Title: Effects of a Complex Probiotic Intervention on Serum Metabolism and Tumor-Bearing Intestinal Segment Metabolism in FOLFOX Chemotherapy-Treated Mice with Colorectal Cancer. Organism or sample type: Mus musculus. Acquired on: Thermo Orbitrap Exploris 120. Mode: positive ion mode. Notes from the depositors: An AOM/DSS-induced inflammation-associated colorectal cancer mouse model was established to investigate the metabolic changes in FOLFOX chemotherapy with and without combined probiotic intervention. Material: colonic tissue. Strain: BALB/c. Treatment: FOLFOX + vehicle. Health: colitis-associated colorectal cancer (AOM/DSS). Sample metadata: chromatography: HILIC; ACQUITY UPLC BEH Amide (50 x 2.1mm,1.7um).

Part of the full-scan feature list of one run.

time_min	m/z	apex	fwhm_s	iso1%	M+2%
2.91	158.165	4.1e6	9	11	-
2.91	165.054	4.0e6	3	-	-
2.91	274.187	3.2e6	5	11	-
2.92	141.066	5.5e6	3	-	-
2.93	241.155	5.1e7	3	13	-
2.93	276.180	1.2e7	3	-	-
2.93	165.051	7.5e6	11	-	-
2.93	181.028	4.9e6	9	7	-
2.96	204.122	2.6e9	3	10	1
2.96	116.070	1.8e8	3	5	-
2.96	407.239	1.5e8	3	-	-
2.96	205.121	1.3e7	3	-	-
2.96	70.065	8.3e6	5	6	-
2.96	226.105	4.5e6	3	-	-
2.96	444.270	3.3e6	3	-	-
2.96	85.030	3.2e6	3	-	-
2.97	262.165	1.4e7	5	10	-
2.97	305.207	3.4e6	3	-	-
2.97	323.218	3.1e6	3	-	-
2.99	242.079	2.8e7	3	9	8
2.99	191.982	1.0e7	3	-	-
2.99	102.091	8.7e6	3	-	-
2.99	137.071	6.1e6	3	-	-
2.99	314.787	5.2e6	2	-	-
3.00	340.056	1.3e7	2	12	14
3.00	438.033	4.2e6	2	-	-
3.00	387.936	3.3e6	3	-	-
3.00	183.005	3.2e6	3	-	-
3.01	316.920	3.1e6	5	8	21
3.02	532.845	6.2e6	3	12	10
3.03	332.894	2.7e8	4	7	30
3.03	136.940	2.4e8	5	2	15
3.03	234.917	2.2e8	4	4	22
3.03	430.871	8.5e7	3	10	37
3.03	528.848	8.4e7	3	11	41
3.03	626.825	5.7e7	3	13	42
3.03	724.802	2.0e7	3	17	61
3.03	372.829	2.0e7	5	6	37
3.03	290.883	1.9e7	5	5	30
3.03	666.760	1.6e7	3	15	52
3.03	470.806	1.6e7	4	8	44
3.03	764.737	1.3e7	3	31	-
3.03	822.779	1.1e7	3	19	66
3.03	336.890	8.6e6	4	7	4
3.03	862.714	7.9e6	3	38	90
3.03	568.783	7.6e6	4	11	47
3.03	486.837	6.2e6	4	10	44
3.03	962.684	4.8e6	3	28	-
3.03	434.867	4.6e6	3	7	8
3.03	960.691	4.3e6	3	40	-
3.03	920.756	4.3e6	3	32	84
3.03	530.827	4.3e6	5	18	54
3.03	584.815	4.0e6	4	12	50
3.03	238.913	3.6e6	4	-	-
3.03	630.824	3.2e6	3	-	-
3.04	628.801	5.8e6	5	18	-
3.06	176.875	1.3e8	9	1	22
3.06	84.911	6.6e6	5	-	-
3.07	330.819	5.2e6	7	-	-
3.08	94.929	4.1e7	8	-	-
3.08	96.928	6.3e6	7	-	-
3.09	102.091	5.8e6	4	5	-
3.09	232.842	3.1e6	7	-	-
3.10	314.787	9.7e6	5	2	34
3.10	286.105	9.6e6	3	11	7
3.11	248.149	3.9e8	3	12	1
3.11	204.123	1.0e7	10	8	-
3.11	85.131	3.7e6	2	-	-
3.12	84.126	4.4e6	3	10	-
3.12	76.076	3.9e6	2	6	-
3.13	218.139	7.4e6	3	10	-
3.14	169.257	9.9e7	3	6	-
3.14	168.251	2.5e7	3	-	-
3.14	123.088	9.7e6	3	3	7
3.14	160.200	8.4e6	3	6	-
3.16	85.132	1.8e8	4	3	-
3.16	205.100	8.9e6	3	7	-
3.16	190.107	5.0e6	4	8	-
3.18	166.086	6.9e6	3	10	-
3.18	217.118	4.0e6	3	10	-
3.19	148.043	8.5e6	5	5	5
3.19	160.097	7.9e6	5	8	-
3.20	245.106	1.0e7	3	9	4
3.20	130.097	6.4e6	14	6	21
3.20	146.165	3.7e6	14	7	-
3.21	188.176	3.2e6	10	-	-
3.22	176.128	8.1e7	3	9	-
3.22	126.102	3.8e7	7	6	-
3.24	187.107	3.8e7	3	9	-
3.26	120.102	3.3e7	9	0	-
3.26	174.087	8.4e6	8	7	-
3.26	158.165	6.3e6	9	8	-
3.26	160.901	3.6e6	9	-	-
3.27	417.245	2.1e7	2	19	-
3.27	110.027	5.1e6	3	-	-
3.28	90.055	3.5e7	3	-	-
3.28	265.112	1.2e7	3	12	-
3.29	128.953	5.0e7	2	-	-
3.29	340.882	4.2e6	2	-	-
3.29	345.947	3.3e6	3	-	-
3.29	279.975	3.3e6	3	-	-
3.30	104.992	2.0e8	2	2	-
3.30	298.025	2.0e7	3	7	-
3.30	134.019	1.7e7	3	-	-
3.30	250.949	1.4e7	7	-	-
3.30	216.022	6.5e6	3	-	-
3.30	380.028	5.5e6	2	-	-
3.30	321.986	5.4e6	3	-	-
3.30	462.031	4.9e6	2	-	-
3.30	284.972	3.7e6	5	-	-
3.30	438.916	3.4e6	8	7	-
3.30	256.014	3.4e6	3	-	-
3.32	268.998	3.3e8	4	7	1
3.32	186.995	1.8e8	5	4	1
3.32	351.001	9.8e7	3	9	2
3.32	433.004	8.8e7	3	12	2
3.32	292.959	5.5e7	5	5	1
3.32	515.007	4.5e7	3	13	3
3.32	374.962	4.0e7	4	7	2
3.32	226.988	3.8e7	5	4	1
3.32	456.965	2.9e7	3	11	3
3.32	538.968	2.8e7	3	11	3
3.32	597.010	2.2e7	3	16	3
3.32	620.972	1.8e7	3	13	2
3.32	332.952	1.5e7	7	5	2
3.32	398.924	1.2e7	6	7	-
3.32	679.014	1.1e7	3	17	-
3.32	702.975	1.0e7	3	16	-
3.32	480.927	8.6e6	5	7	-
3.32	562.930	7.8e6	3	12	-
3.32	496.958	7.6e6	4	34	-
3.32	644.933	6.6e6	3	15	-
3.32	414.955	6.6e6	5	8	-
3.32	784.978	6.6e6	3	20	-
3.32	726.936	5.2e6	3	-	-
3.32	761.017	4.7e6	2	19	-
3.32	516.986	4.5e6	3	11	-
3.32	622.951	4.2e6	3	-	-
3.32	540.948	4.1e6	4	9	-
3.32	578.961	3.8e6	3	-	-
3.32	808.939	3.4e6	2	-	-
3.33	176.040	2.1e8	3	4	-
3.33	258.043	4.0e7	3	6	-
3.33	340.046	3.8e7	3	9	-
3.33	422.050	1.7e7	3	-	-
3.33	364.008	1.0e7	3	8	-
3.33	170.032	9.9e6	3	-	-
3.33	504.053	9.6e6	3	-	-
3.33	446.011	7.5e6	3	-	-
3.33	586.056	5.7e6	3	-	-
3.33	528.014	5.2e6	3	-	-
3.33	158.030	4.9e6	3	-	-
3.33	610.017	4.5e6	3	-	-
3.33	692.020	3.3e6	2	-	-
3.34	154.058	2.2e8	3	4	-
3.34	307.110	3.1e7	3	8	-
3.34	285.128	1.7e7	3	-	-
3.34	329.092	1.6e7	3	-	-
3.34	438.179	1.3e7	3	-	-
3.34	216.033	7.4e6	3	-	-
3.34	298.036	6.0e6	3	-	-
3.34	460.161	5.6e6	3	-	-
3.34	282.005	4.5e6	3	-	-
3.34	404.001	3.2e6	3	-	-
3.35	132.077	1.9e8	3	4	-
3.35	128.953	4.9e7	6	1	1
3.35	263.146	3.3e7	3	-	-
3.35	416.197	8.6e6	3	-	-
3.35	164.029	4.8e6	3	-	-
3.35	321.997	4.4e6	4	-	-
3.36	102.091	4.9e6	4	7	-
3.36	210.956	3.2e6	7	-	-
3.37	316.921	1.2e7	9	-	-
3.37	168.946	5.8e6	10	-	-
3.37	356.913	4.6e6	6	-	-
3.38	184.094	2.7e7	3	8	-
3.38	323.217	4.4e6	3	-	-
3.38	422.885	3.6e6	6	7	-
3.39	162.112	1.4e9	4	7	-
3.39	274.910	1.5e7	6	3	2
3.39	340.882	7.5e6	6	3	-
3.39	163.109	3.6e6	4	-	-
3.39	380.875	3.4e6	6	-	-
3.39	103.039	3.4e6	3	-	-
3.39	163.110	3.3e6	3	-	-
3.40	234.918	1.4e7	7	3	2
3.42	132.077	6.1e7	4	-	-
3.45	192.123	2.1e7	11	8	-
3.45	128.953	1.5e7	5	-	-
3.46	132.076	9.5e7	5	4	-
3.47	146.092	6.7e6	4	6	3
3.47	126.102	3.1e6	9	7	-
3.48	117.066	2.5e7	3	4	-
3.48	120.102	2.4e7	13	5	-
3.48	122.076	7.7e6	3	-	-
3.48	121.079	3.7e6	3	-	-
3.48	146.165	3.4e6	11	9	-
3.49	244.129	3.5e6	3	10	-
3.52	158.165	6.5e6	14	9	-
3.53	230.113	3.4e6	3	9	-
3.54	147.076	2.5e8	4	5	-
3.54	130.050	6.4e7	4	5	1
3.54	148.042	2.7e7	4	5	5
3.54	229.154	2.7e7	3	12	-
3.54	87.044	1.3e7	2	10	-
3.54	84.044	9.0e6	3	4	-
3.54	217.129	6.5e6	3	8	-
3.55	191.040	2.0e7	4	5	-
3.55	169.058	8.5e6	3	6	-
3.55	359.091	6.6e6	3	10	-
3.55	406.132	5.7e6	6	17	4
3.55	527.142	4.1e6	3	15	-
3.56	104.070	1.2e8	3	5	-
3.56	86.060	2.1e7	3	4	-
3.57	110.108	2.4e7	3	4	-
3.57	106.050	3.8e6	5	3	-
3.57	93.082	3.7e6	3	-	-
3.58	133.061	5.8e6	6	4	-
3.58	177.025	3.5e6	8	4	-
3.59	112.087	6.7e7	7	6	-
3.59	241.154	3.3e7	3	13	1
3.59	95.060	5.8e6	7	5	-
3.62	146.117	2.3e8	3	7	-
3.63	277.151	3.5e6	4	9	2
3.64	176.128	6.6e6	3	9	-
3.64	304.175	3.5e6	3	-	-
3.67	118.086	1.7e7	3	5	-
3.67	101.060	8.0e6	2	5	-
3.68	160.133	1.1e9	3	9	-
3.68	221.018	5.1e6	3	5	-
3.69	258.109	5.4e8	3	9	1
3.69	280.092	1.7e8	3	9	1
3.69	537.195	5.1e7	3	19	-
3.69	296.066	4.2e7	3	8	6
3.69	104.107	8.8e6	7	6	-
3.69	553.168	4.8e6	3	-	-
3.69	515.213	4.5e6	2	-	-
3.71	362.083	6.6e6	3	12	-
3.71	248.066	4.3e6	3	6	-
3.72	248.113	1.6e7	3	9	-
3.72	132.077	1.0e7	19	-	-
3.73	226.084	2.4e7	5	8	1
3.73	176.103	1.3e7	5	6	-
3.73	198.085	8.1e6	5	7	-
3.73	159.076	4.5e6	5	-	-
3.74	147.076	3.2e7	5	-	-
3.74	304.161	1.9e7	3	12	-
3.74	238.045	7.4e6	3	-	-
3.74	216.063	6.8e6	3	-	-
3.74	260.027	4.9e6	3	-	-
3.74	214.059	3.4e6	5	6	6
3.75	148.060	1.8e8	3	6	1
3.75	154.074	9.0e7	3	-	-
3.75	130.050	2.6e7	4	5	1
3.75	290.182	1.7e7	4	11	1
3.75	84.044	1.0e7	3	4	-
3.75	136.064	8.0e6	3	-	-
3.75	192.024	7.1e6	5	5	-
3.75	102.055	5.1e6	3	4	-
3.75	89.055	3.9e6	3	-	-
3.75	153.071	3.8e6	3	-	-
3.75	198.038	3.5e6	5	-	-
3.75	170.092	3.5e6	8	8	-
3.76	290.160	7.0e6	3	14	-
3.79	317.193	2.3e7	3	12	2
3.79	276.192	1.4e7	3	12	1
3.79	262.128	9.5e6	3	12	-
3.82	405.209	1.3e7	3	16	3
3.86	361.183	1.5e7	4	14	-
3.86	242.079	5.3e6	3	-	-
3.91	245.113	7.8e6	3	11	-
3.92	260.171	8.2e7	5	10	-
3.92	261.144	4.3e7	3	12	-
3.94	213.123	1.9e7	4	10	1
3.94	241.130	3.2e6	4	10	-
3.97	246.156	1.2e7	4	9	-
3.99	275.135	4.8e6	3	9	-
4.01	231.097	5.5e6	4	9	-
4.01	229.118	4.6e6	4	10	-
4.02	258.110	3.9e6	5	9	-
4.02	308.091	3.6e6	11	11	-
4.03	276.119	8.2e6	3	11	2
4.05	310.176	1.3e7	5	16	2
4.05	289.162	5.0e6	4	10	-
4.05	363.187	3.4e6	3	15	-
4.08	348.070	4.3e6	6	11	2
4.13	218.150	8.4e6	4	10	-
4.15	568.185	4.5e6	3	21	5
4.16	290.146	6.4e6	4	10	-
4.18	232.140	6.3e6	8	8	-
4.18	322.070	5.8e6	3	11	-
4.18	261.156	5.5e6	4	10	-
4.18	303.178	4.2e6	4	12	-
4.25	304.161	1.4e7	6	12	1
4.26	277.103	1.5e7	4	11	2
4.26	158.165	4.4e6	23	-	-
4.28	156.077	1.8e7	25	7	-
4.28	272.172	3.3e6	5	11	-
4.29	276.155	4.2e6	4	11	-
4.32	431.236	7.1e6	4	19	4
4.36	291.130	6.6e6	3	10	-
4.36	329.193	3.3e6	6	14	-
4.42	271.152	3.2e6	4	26	-
4.43	247.094	3.7e6	14	11	-
4.49	233.149	5.9e6	3	10	-
4.51	142.026	2.4e7	7	2	1
4.51	283.045	6.0e6	6	5	2
4.51	302.164	3.2e6	3	30	-
4.54	272.089	2.8e7	6	9	2
4.57	613.159	6.2e6	5	25	11
4.59	671.044	3.4e6	3	97	-
4.62	184.073	9.8e8	7	5	1
4.62	367.139	2.0e7	5	10	2
4.62	185.071	3.2e6	7	-	-
4.63	206.055	6.7e6	9	7	-
4.64	203.150	4.7e7	20	9	-
4.64	262.050	3.8e7	9	5	3
4.64	618.354	4.3e6	3	111	-
4.74	242.642	2.3e7	3	25	-
4.74	484.277	5.4e6	3	24	4
4.81	328.695	4.2e6	4	34	-
4.85	175.118	2.1e8	14	6	-
4.85	189.135	4.5e6	16	7	5
4.86	158.092	5.1e6	12	7	-
4.86	301.152	4.1e6	3	11	-
4.87	147.113	2.3e7	9	6	-
4.87	130.086	3.5e6	12	7	-
4.90	189.159	2.6e7	7	9	-
4.90	260.197	1.1e7	4	13	1
4.91	156.077	1.2e7	31	-	-
4.97	161.128	4.0e6	5	7	-
4.98	273.653	3.5e6	3	22	-
5.01	246.181	5.2e7	3	12	1
5.03	175.143	5.1e6	7	17	-
5.05	357.249	9.5e6	5	18	2
5.11	369.249	5.0e6	5	19	2
5.21	83.060	4.0e6	30	-	-
5.78	74.096	3.2e6	8	-	-
